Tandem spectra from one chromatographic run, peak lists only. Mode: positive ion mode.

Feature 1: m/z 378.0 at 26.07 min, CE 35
• (310.0, 999)
• (309.2, 221)
• (311.1, 128)
• (308.0, 65)

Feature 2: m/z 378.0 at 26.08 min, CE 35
• (310.0, 999)
• (309.2, 275)
• (311.0, 127)
• (308.0, 75)

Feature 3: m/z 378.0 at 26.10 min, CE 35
• (310.0, 999)
• (309.2, 229)
• (311.0, 134)
• (308.0, 60)

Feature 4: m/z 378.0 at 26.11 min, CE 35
• (309.9, 999)
• (309.0, 135)
• (310.9, 117)
• (307.9, 78)

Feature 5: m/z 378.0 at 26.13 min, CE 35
• (309.9, 999)
• (309.1, 201)
• (310.9, 128)
• (308.0, 116)

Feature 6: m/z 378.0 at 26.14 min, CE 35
• (310.0, 999)
• (309.2, 224)
• (311.1, 139)
• (308.0, 58)

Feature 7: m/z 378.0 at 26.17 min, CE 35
• (310.0, 999)
• (309.2, 201)
• (311.1, 107)
• (308.0, 97)

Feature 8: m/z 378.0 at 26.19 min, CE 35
• (310.0, 999)
• (309.2, 219)
• (311.0, 125)
• (308.0, 71)

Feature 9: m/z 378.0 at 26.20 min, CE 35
• (309.9, 999)
• (309.0, 155)
• (310.9, 122)
• (308.0, 82)

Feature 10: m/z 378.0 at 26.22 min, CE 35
• (309.9, 999)
• (309.0, 150)
• (311.0, 130)
• (308.0, 53)

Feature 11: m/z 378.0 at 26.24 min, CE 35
• (310.0, 999)
• (309.2, 178)
• (311.0, 112)
• (308.0, 85)

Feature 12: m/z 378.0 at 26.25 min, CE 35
• (310.0, 999)
• (309.2, 220)
• (311.0, 121)
• (308.0, 75)

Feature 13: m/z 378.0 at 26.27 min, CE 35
• (310.0, 999)
• (309.2, 210)
• (311.0, 108)
• (308.1, 83)

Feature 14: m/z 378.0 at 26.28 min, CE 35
• (310.0, 999)
• (309.2, 196)
• (311.0, 98)
• (308.0, 51)

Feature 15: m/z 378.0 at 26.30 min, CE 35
• (310.0, 999)
• (309.0, 151)
• (311.0, 139)
• (308.0, 60)

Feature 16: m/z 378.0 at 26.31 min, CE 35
• (310.0, 999)
• (309.2, 221)
• (311.0, 133)
• (308.0, 92)

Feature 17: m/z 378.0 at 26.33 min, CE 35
• (310.0, 999)
• (309.2, 248)
• (308.0, 121)
• (311.1, 115)

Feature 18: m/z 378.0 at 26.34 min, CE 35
• (309.9, 999)
• (309.1, 215)
• (310.9, 139)
• (308.0, 83)

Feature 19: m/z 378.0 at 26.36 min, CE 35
• (310.0, 999)
• (309.2, 256)
• (311.0, 116)
• (308.0, 106)

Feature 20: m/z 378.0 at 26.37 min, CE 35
• (309.9, 999)
• (309.0, 154)
• (310.9, 134)
• (308.0, 77)

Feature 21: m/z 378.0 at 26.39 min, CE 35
• (310.0, 999)
• (309.2, 273)
• (307.9, 162)
• (311.0, 117)

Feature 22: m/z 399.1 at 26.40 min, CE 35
• (237.1, 999)
• (160.2, 164)
• (236.2, 60)
• (238.1, 30)

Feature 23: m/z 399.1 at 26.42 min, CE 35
• (237.0, 999)
• (160.1, 146)
• (238.2, 30)

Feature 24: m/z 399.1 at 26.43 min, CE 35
• (237.1, 999)
• (160.1, 142)
• (238.2, 34)

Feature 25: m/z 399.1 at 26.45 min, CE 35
• (237.1, 999)
• (160.1, 140)
• (238.2, 31)

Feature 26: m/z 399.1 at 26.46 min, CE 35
• (237.0, 999)
• (160.1, 175)
• (238.2, 21)

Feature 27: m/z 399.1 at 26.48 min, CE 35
• (237.0, 999)
• (160.2, 152)
• (238.0, 34)

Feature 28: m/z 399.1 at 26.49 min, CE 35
• (237.1, 999)
• (160.2, 142)
• (238.2, 24)

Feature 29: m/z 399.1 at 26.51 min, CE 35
• (237.0, 999)
• (160.1, 144)
• (238.1, 22)

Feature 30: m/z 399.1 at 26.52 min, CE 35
• (237.0, 999)
• (160.1, 170)
• (238.2, 29)

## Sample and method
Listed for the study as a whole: Arabidopsis thaliana, blank sample
Acquired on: LTQ-FT (Thermo Fisher Scientific)
Run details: organism: Arabidopsis thaliana; ecotype: Col-0; genotype: wild-type; tissue: leaf
Data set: Arabidopsis thaliana leaf metabolite analysis
